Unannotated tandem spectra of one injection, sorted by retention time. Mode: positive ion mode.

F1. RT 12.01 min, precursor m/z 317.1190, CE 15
Product m/z	133.0501	160.0966	160.1129	161.0155	175.0446	188.1698	190.1522	194.1187	210.0698	215.1364	246.0928	261.1669	298.3097	317.1185
RA	33	25	26	24	23	46	18	22	59	21	21	20	22	100

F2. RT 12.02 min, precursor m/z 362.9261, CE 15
Product m/z	120.0789	133.0634	207.0791	210.9354	227.0789	263.1343	276.0997	297.0967	323.1637	325.3568	347.2008	350.9309
RA	100	44	41	85	28	28	39	37	30	37	28	35

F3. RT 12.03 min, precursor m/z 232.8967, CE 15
Product m/z	119.0612	120.0812	133.0996	138.0668	144.0818	146.1003	147.0927	159.1006	161.1170	172.1005	174.1287	175.1024	175.1314	176.0832	179.0929	188.1417	189.1161	189.1367	190.1544	201.1463	219.1105
RA	52	35	44	40	37	79	44	71	100	35	85	69	37	65	42	42	92	38	42	29	40

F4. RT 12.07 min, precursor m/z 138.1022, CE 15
Product m/z	122.0611
RA	100

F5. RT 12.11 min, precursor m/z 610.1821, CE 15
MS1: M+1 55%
Product m/z	135.0027	147.0665	221.0867	222.0910	239.0961	251.9646	266.9972	281.0519	283.2614	283.2700	285.0093	300.0579	339.0332	355.0662	355.0827	356.0627	356.0736	372.0938	470.3528	573.8512	577.1231	579.2708
RA	58	39	100	18	18	27	58	65	18	17	19	21	19	83	24	18	19	20	20	19	32	27

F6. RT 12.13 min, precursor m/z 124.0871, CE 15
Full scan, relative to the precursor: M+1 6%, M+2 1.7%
Product m/z	103.1281	104.9201	107.0599	113.0391	117.1578	119.8322	121.0220	122.0798	124.0893
RA	33	15	14	26	16	14	22	21	100

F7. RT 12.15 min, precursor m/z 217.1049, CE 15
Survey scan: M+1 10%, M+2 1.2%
Product m/z	108.0031	109.0117	109.0773	118.0645	135.0847	136.0205	136.0890	143.0743	145.0753	146.1004	149.0820	161.1087	162.1047	173.1098	174.8811	190.1950	200.0969	200.1137	217.1066
RA	33	65	31	46	26	100	51	25	89	53	29	25	39	35	39	49	30	33	95

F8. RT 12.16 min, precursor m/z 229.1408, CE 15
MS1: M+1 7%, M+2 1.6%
Product m/z	124.0860	132.0817	135.1026	147.9154	156.0640	168.0569	186.0662	186.9782	195.0914	203.1448	211.0942
RA	100	21	28	49	33	51	43	21	25	24	45

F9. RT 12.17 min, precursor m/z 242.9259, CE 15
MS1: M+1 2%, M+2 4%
Product m/z	124.0883	129.0269	134.0722	143.0616	155.0714	157.0865	158.0895	181.0930	186.1036	187.1152	189.1264	200.0865	203.1006	216.0974
RA	100	17	26	46	16	14	26	15	17	61	23	17	14	31

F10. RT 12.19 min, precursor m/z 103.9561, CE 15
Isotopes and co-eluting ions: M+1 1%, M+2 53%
Product m/z	100.1834	100.8974
RA	100	80

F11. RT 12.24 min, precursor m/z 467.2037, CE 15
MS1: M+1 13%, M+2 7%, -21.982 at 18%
Product m/z	123.9389	130.0780	192.1027	198.9604	253.1386	311.0906	312.0820	312.0912	331.9478	355.0736	355.0870	356.0809	392.2035	399.1774	416.6584	425.1328	467.2064
RA	31	58	29	37	62	62	46	29	37	100	38	33	37	65	27	27	37

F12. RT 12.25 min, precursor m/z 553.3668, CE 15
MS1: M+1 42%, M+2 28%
Product m/z	114.8948	250.9856	262.3307	263.1986	279.0309	313.1815	314.1809	314.1897	314.2091	314.2827	315.1778	316.1802	322.2214	333.4130	387.1331	423.7211	446.7859	496.8854	499.0981	526.1744
RA	2	2	2	2	2	100	10	2	2	2	4	2	2	5	3	3	3	2	4	3

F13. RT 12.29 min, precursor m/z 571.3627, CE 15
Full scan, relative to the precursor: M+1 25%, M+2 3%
Product m/z	112.8959	181.8571	194.0325	227.1786	232.8926	234.8906	238.9174	264.9071	283.2648	369.1541	378.1923	433.8401	446.7400	454.9731	477.4436	481.1325	488.9379	499.2726	534.0011	543.9900	559.5221	571.3594
RA	17	12	10	19	20	17	13	13	17	13	10	15	15	37	10	19	33	11	10	15	23	100

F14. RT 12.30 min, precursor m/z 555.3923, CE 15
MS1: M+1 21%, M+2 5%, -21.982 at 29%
Product m/z	139.9160	150.9801	212.8523	219.0632	225.1724	232.8072	272.1688	283.2597	291.2494	313.1722	313.1819	314.1865	315.1707	315.1786	316.1764	317.3214	355.1313	426.2438	433.3257	439.4345	547.1539	555.3896
RA	29	23	18	26	17	24	15	16	26	14	47	13	17	49	16	13	18	27	20	14	17	100

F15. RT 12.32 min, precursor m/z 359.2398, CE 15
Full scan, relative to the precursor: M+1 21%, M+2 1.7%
Product m/z	125.8672	139.9569	146.8785	165.8566	199.9537	214.9540	229.1373	242.9809	278.8375	282.2384	293.8247	294.9064	314.2101	319.0469	334.1286	337.9113	340.3505	341.8236	347.0724	347.9359	354.2743	359.2405
RA	16	15	8	7	10	7	7	8	6	18	7	9	7	23	12	7	9	7	7	6	8	100

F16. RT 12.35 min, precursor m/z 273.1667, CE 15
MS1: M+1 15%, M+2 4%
Product m/z	106.0673	137.1059	141.0682	143.0731	160.1133	173.0982	174.1311	176.1427	188.9829	198.1283	214.1324	216.0244	232.1165	232.1784	273.1671
RA	62	21	19	22	32	16	19	25	20	35	29	16	16	25	100

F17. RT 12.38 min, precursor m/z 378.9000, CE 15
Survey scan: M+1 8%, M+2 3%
Product m/z	128.9557	167.0737	184.8906	263.1009	304.1735	311.1330	321.1628	340.1587
RA	65	100	47	50	47	65	44	41

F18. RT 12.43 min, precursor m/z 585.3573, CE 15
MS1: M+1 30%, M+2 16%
Product m/z	122.9286	160.9641	178.9554	216.9322	232.8918	258.9000	269.9409	283.2683	311.2967	313.1181	392.9598	403.9730	404.3815	414.1536	460.7147	521.5151	557.4164
RA	41	88	65	74	53	79	76	50	47	44	47	50	41	100	76	41	91

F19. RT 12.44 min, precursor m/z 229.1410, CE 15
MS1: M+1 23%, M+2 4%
Product m/z	120.0554	121.0892	122.0796	132.0789	144.0816	147.0650	147.0926	148.0889	156.0985	162.1008	171.0480	172.0902	172.0992	186.1152	188.1215	189.1120	196.0768	211.0878	229.1429
RA	22	22	31	34	36	39	22	20	42	19	23	23	17	30	18	34	19	17	100

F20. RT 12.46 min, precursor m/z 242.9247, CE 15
Product m/z	106.0087	106.0525	122.0645	126.1333	131.0172	133.9447	135.0596	139.8147	143.0358	145.9604	151.0524	153.8786	154.9632	169.1072	171.8322	184.1350	187.1245	188.7878	189.0874	212.1200	225.1198	238.9272
RA	51	37	41	33	100	41	46	78	34	35	41	70	53	43	96	45	37	32	33	55	34	42

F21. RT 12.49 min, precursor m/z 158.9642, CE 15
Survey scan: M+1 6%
Product m/z	118.0645	120.0824	134.0959	146.0871	156.1666	157.0872
RA	100	22	23	38	50	58

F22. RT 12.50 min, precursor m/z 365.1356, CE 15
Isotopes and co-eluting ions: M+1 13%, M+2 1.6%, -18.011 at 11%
Product m/z	128.9536	147.1166	155.0581	163.8772	229.0868	233.1124	240.1731	267.1198	339.1940	365.1404
RA	60	71	40	54	69	100	43	69	40	43

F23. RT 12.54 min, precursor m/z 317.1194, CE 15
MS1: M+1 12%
Product m/z	111.0074	154.1558	160.1102	165.1183	171.1021	206.1822	207.1090	219.0587	262.1822	272.1609	317.1228
RA	20	30	20	27	27	19	19	30	28	35	100

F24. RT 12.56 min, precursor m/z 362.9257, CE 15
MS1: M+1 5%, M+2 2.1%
Product m/z	144.9805	154.9670	167.0872	176.0787	309.1238	324.9884
RA	63	53	84	100	53	87

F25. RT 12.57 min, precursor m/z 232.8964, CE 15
Product m/z	104.0734	107.0690	108.0834	134.0949	134.1016	148.0855	148.1083	149.0822	155.0622	161.0727	163.1230	175.1300	176.1441	178.1020	178.1208	189.1209	216.1411
RA	68	71	46	94	43	66	40	54	54	46	43	63	74	100	86	63	71

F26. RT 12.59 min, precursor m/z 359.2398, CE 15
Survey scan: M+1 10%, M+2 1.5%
Product m/z	120.8560	210.1490	210.2054	211.1146	231.2845	241.7598	244.1904	245.1829	257.9090	260.1183	261.8744	279.3485	281.8671	304.2898	337.3883	338.7279	343.8080	344.0471	353.0421	355.7698	359.2387	359.2443
RA	21	22	23	27	22	21	21	20	19	19	21	19	19	27	21	20	46	23	24	21	100	40

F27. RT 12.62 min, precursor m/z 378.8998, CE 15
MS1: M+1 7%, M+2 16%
Product m/z	106.9510	107.9664	149.1338	171.0652	194.1310	232.8072	239.1113	340.1575
RA	100	50	59	59	81	47	72	66

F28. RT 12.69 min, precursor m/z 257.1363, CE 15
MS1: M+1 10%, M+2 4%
Product m/z	117.0593	117.0686	119.0870	125.0726	133.0657	157.0878	157.0997	160.0893	174.1020	187.9181	192.1116	200.1119	200.1244	228.1266	228.1673	242.2113
RA	42	82	69	53	31	89	42	67	31	100	64	60	36	42	56	56

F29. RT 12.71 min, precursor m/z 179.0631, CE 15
Product m/z	100.9561	108.0010	122.0071	123.0888	132.0793	134.0723	136.0197	137.0237	138.0166	151.0539	153.0722	168.0716	179.0626
RA	19	29	48	30	29	25	74	21	47	21	36	36	100

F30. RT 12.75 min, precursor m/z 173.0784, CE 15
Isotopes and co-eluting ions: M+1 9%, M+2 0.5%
Product m/z	118.0661	118.9455	119.0590	129.0663	133.0771	133.0909	134.8265	143.0725	144.0807	148.0932	150.1046	156.0846	158.0718	158.0898	158.0962	159.0728	160.0921	161.0936	168.8661
RA	40	35	33	35	37	29	31	49	100	35	33	73	33	80	92	41	39	63	33

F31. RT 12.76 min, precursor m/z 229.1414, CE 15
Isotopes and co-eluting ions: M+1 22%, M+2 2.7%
Product m/z	121.0773	124.0858	145.0773	147.1029	148.0890	149.0714	156.0683	160.0876	170.9994	171.0929	173.0927	185.1092	186.1039	189.1140	190.1142	227.1184
RA	98	35	37	47	41	33	98	35	39	29	31	57	32	100	37	47

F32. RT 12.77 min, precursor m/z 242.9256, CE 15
Product m/z	101.0787	121.0646	123.0803	124.0885	130.0641	134.0750	140.0490	160.0829	162.0988	171.0864	182.1927	184.1102	185.1107	186.1066	186.9126	225.0710
RA	24	33	21	27	100	29	26	70	29	24	92	44	27	29	33	29

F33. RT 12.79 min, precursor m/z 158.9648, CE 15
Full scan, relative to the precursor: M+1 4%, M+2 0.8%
Product m/z	101.9628	105.0891	110.9871	110.9975	111.1035	112.0513	118.8558	132.9725	134.1178	137.0595	142.0749	143.0718	143.1890	147.0649	153.1297	154.9861
RA	29	40	40	38	29	60	81	42	31	54	33	100	90	38	35	50

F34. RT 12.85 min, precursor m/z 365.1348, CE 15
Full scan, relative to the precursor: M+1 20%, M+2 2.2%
Product m/z	111.1165	135.0058	242.1555	269.1464	278.1263	282.1612	299.1266	308.1269	310.1586	325.1856	326.9648	348.1686	365.1319
RA	31	71	31	35	43	41	63	78	100	53	41	31	54

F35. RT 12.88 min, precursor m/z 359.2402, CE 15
Product m/z	157.0544	185.1895	187.1247	198.8963	234.7836	243.1211	243.1583	255.8955	269.3077	270.2698	277.1361	278.8480	294.1721	315.1424	317.1991	320.2584	325.0542	343.1726	344.2185	344.3270	346.9733	359.2401
RA	5	10	4	8	6	12	6	5	16	5	7	10	15	10	7	8	5	4	5	5	7	100

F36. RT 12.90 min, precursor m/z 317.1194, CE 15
Product m/z	118.9718	182.8958	225.0643	240.8643	249.1048	260.1620	278.1738	299.1810	303.1375	317.1173
RA	17	13	20	17	14	16	50	15	24	100

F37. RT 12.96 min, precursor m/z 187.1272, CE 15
Product m/z	128.0639	131.0602	132.0668	135.0534	135.0915	142.0549	147.0968	148.0858	149.0954
RA	51	40	100	65	74	54	40	97	77

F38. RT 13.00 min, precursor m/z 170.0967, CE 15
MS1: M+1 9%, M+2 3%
Product m/z	105.0416	106.0635	116.0587	118.0661	127.0564	130.0613	144.0793	145.0904	152.0633	156.0791	157.1074	168.0832	170.0985
RA	16	43	22	24	14	41	37	23	14	16	34	25	100

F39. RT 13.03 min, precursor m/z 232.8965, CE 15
Product m/z	104.0587	107.0611	122.0724	134.0950	135.0921	135.1042	149.1062	156.0819	158.0924	162.0999	163.0975	164.0801	165.0791	173.0769	174.1005	174.1300	180.0775	189.1152	190.1228	203.0947	217.1287	219.1594
RA	40	81	42	60	47	49	46	79	79	40	53	56	46	47	56	100	35	35	35	42	60	44

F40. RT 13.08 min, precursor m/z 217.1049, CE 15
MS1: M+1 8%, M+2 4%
Product m/z	105.0433	109.8473	116.9493	118.0677	122.0696	127.1157	131.0639	136.0605	143.0731	148.0985	148.1123	161.1140	163.0945	164.0839	174.1034	174.1292	175.1210	177.0792	178.1087	202.0794	204.0804	204.1170
RA	42	34	27	100	24	52	42	27	35	26	34	53	39	39	29	39	73	71	40	53	29	45

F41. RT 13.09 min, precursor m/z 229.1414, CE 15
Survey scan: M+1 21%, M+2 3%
Product m/z	124.0849	132.0692	138.1000	148.0837	157.0499	162.1006	162.1074	162.1257	172.0735	173.1049	187.1308	189.1106	189.1201	197.0837	201.0753	204.1537	212.1091	212.1435	212.1594	213.1066	213.2384	229.1402
RA	100	25	36	78	36	28	60	22	30	25	27	58	33	44	24	38	33	36	29	33	29	60

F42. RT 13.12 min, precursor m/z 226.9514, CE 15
Product m/z	101.8933	103.9826	106.0663	112.9360	116.9524	125.1585	128.0237	133.9774	134.0550	134.0927	142.0605	152.9279	178.8757	189.1149	194.0702	195.8814	199.0041	199.0838	209.8609	213.9482	215.1335	219.9406
RA	34	55	47	42	49	51	39	49	36	95	46	53	53	100	43	55	46	36	42	58	35	35

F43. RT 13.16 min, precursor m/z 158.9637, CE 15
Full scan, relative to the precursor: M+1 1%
Product m/z	104.0508	105.0455	115.0515	121.0772	143.0717	146.0819
RA	47	100	47	91	44	88

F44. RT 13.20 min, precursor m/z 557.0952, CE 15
Product m/z	125.8918	176.7905	184.9764	200.0780	201.1080	211.2028	216.9192	258.7533	286.8942	335.2919	338.3130	358.7453	367.2929	381.3048	385.8461	390.1020	390.7342	397.7453	464.7049	517.7552	527.5629	557.0884
RA	70	67	74	82	67	70	84	74	69	87	71	100	69	75	74	67	69	98	77	82	92	78

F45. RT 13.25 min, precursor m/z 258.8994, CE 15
Product m/z	122.9631	135.0569	143.8400	144.0681	145.0831	149.0787	152.0541	162.0028	162.1159	163.1863	168.1256	185.9581	191.7903	193.1608	198.1344	200.0897	201.9761	218.2475	224.9577	228.1831	228.9033	234.0982
RA	56	68	56	42	54	56	64	52	48	48	51	42	68	100	46	58	59	46	83	48	44	46

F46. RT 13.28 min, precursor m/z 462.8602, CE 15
Product m/z	106.9506	122.9217	122.9258	124.9209	135.0025	188.9377	190.9004	190.9151	192.9148	218.1023	221.0851	280.2566	291.0536	309.9833	321.1481	326.3804	327.0199	339.1675	406.2048
RA	24	22	100	9	14	13	7	7	10	9	9	7	8	10	7	11	13	9	9

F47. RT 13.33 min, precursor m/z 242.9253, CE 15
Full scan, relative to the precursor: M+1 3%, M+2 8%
Product m/z	102.8623	103.0703	124.0875	128.0651	138.8334	139.9765	143.0058	144.0798	148.0890	153.0089	154.9441	160.0882	174.0312	175.0847	185.0675	194.0169	202.1215	203.1227	212.1148	215.8039	231.0810	234.7433
RA	23	16	100	27	30	20	22	21	17	20	17	15	17	30	15	20	20	27	15	44	24	15

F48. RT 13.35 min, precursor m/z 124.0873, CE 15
Product m/z	105.0464	124.0867
RA	14	100

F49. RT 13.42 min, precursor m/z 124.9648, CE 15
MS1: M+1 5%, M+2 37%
Product m/z	108.3482
RA	100

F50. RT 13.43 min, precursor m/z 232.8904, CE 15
Product m/z	104.9328	107.0169	109.9278	109.9328	129.0699	132.0805	132.9035	132.9078	138.9479	146.9263	150.9441	151.9075	152.9067	152.9132	152.9198	158.9290	161.0220	201.0477	218.1066	221.0006
RA	90	63	77	50	53	93	84	36	60	67	87	63	40	82	60	97	100	47	93	63

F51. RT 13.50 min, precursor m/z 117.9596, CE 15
Product m/z	118.0879
RA	100

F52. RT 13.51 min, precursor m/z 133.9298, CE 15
Product m/z	121.0901
RA	100

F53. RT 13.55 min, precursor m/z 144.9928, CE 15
Product m/z	105.9525	106.1533
RA	100	76

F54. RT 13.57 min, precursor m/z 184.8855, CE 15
Product m/z	134.9429	139.1107	145.9202	152.9698
RA	86	100	90	86

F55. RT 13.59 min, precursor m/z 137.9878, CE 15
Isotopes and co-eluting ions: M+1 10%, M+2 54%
Product m/z	108.0786	108.1313	110.0327	118.8998	122.8730	126.9705	133.9011
RA	37	41	66	100	41	39	51

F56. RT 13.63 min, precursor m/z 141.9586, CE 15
Product m/z	104.0084
RA	100

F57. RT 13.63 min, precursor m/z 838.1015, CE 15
Product m/z	128.0836	361.1756	369.3019	493.7448	511.7302	521.7625	529.2031	562.9671	570.2737	580.7148	590.2547	601.9435	610.4856	632.6145	662.1317	674.0652	688.9164	773.5222	776.5815	781.5783	786.0930
RA	48	58	42	48	45	100	64	64	42	70	45	100	88	55	70	48	58	42	45	70	58

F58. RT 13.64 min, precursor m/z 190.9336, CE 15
Product m/z	109.0410	109.9809	130.9777	158.9479	175.9180
RA	100	73	44	44	29

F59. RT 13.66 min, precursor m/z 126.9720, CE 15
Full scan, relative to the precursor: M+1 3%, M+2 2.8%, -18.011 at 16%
Product m/z	107.1142	107.9017	113.9663	116.9824
RA	77	100	60	50

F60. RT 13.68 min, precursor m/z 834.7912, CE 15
Product m/z	137.0340	156.0436	302.1890	337.1414	370.3853	375.0911	408.1129	420.0714	495.7488	501.9360	518.5516	563.1912	570.6157	631.6774	658.3577	689.5966	693.6320	699.5432	734.5018	744.0668	785.9833	786.9540
RA	59	19	19	55	21	100	26	45	19	16	15	23	47	29	35	25	30	20	19	24	18	20

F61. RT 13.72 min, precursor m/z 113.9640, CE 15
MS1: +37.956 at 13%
Product m/z	101.1501	103.7160	105.2693	110.4122
RA	50	100	47	44

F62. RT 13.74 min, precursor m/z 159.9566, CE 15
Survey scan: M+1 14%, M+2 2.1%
Product m/z	103.0104	116.0617	118.0415	122.0579	133.1004	135.0423
RA	49	33	91	100	89	33

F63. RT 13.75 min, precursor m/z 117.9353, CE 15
Product m/z	114.2386
RA	100

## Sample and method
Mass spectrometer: Waters SYNAPT G2-S
